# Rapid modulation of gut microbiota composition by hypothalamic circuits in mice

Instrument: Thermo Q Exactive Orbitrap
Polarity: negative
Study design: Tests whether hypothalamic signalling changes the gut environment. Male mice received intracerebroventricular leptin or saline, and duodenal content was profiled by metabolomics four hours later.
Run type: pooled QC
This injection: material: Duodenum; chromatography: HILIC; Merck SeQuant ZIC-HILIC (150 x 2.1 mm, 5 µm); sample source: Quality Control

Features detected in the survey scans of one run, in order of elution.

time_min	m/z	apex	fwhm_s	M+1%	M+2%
15.91	143.8662	6.6e4	42	-	-
15.91	326.9036	5.1e4	39	-	-
15.91	104.9551	5.0e4	29	-	-
15.91	231.9439	4.9e4	52	-	-
15.91	243.0624	2.7e4	19	-	-
15.97	119.9483	3.4e5	48	-	-
15.97	102.9577	1.3e5	55	-	-
15.97	175.9696	1.3e5	45	-	-
15.97	212.8853	1.0e5	42	-	-
15.97	192.9596	8.3e4	29	-	-
15.97	117.0571	5.2e4	94	-	-
15.97	190.0551	3.9e4	71	-	-
15.97	199.1096	3.9e4	39	-	-
15.97	265.9504	3.9e4	42	-	-
15.97	202.1093	3.5e4	29	-	-
15.97	82.9466	3.4e4	58	-	-
15.97	199.0728	3.2e4	23	-	-
15.97	178.0521	2.4e4	39	-	-
16.02	90.9893	1.1e5	68	-	-
16.02	126.0210	4.7e4	58	-	-
16.02	69.0094	4.1e4	71	-	-
16.02	188.9501	3.2e4	39	-	-
16.07	453.2862	6.1e4	45	-	-
16.07	296.9816	5.5e4	87	-	-
16.07	295.2279	3.9e4	42	-	-
16.13	174.0417	6.7e4	64	-	-
16.13	129.0334	6.0e4	84	-	-
16.13	141.0318	4.8e4	29	-	-
16.13	176.0395	4.5e4	35	-	-
16.13	90.9116	4.3e4	68	-	-
16.13	91.0974	4.2e4	106	-	-
16.13	114.0208	3.4e4	35	-	-
16.13	227.1042	3.1e4	23	-	-
16.13	157.0516	2.8e4	32	-	-
16.13	435.2747	2.5e4	29	-	-
16.18	318.1430	4.5e5	13	-	-
16.18	248.0510	4.2e5	16	-	-
16.18	231.0611	3.8e5	19	-	-
16.18	162.0712	3.7e5	13	-	-
16.18	327.1543	3.4e5	13	-	-
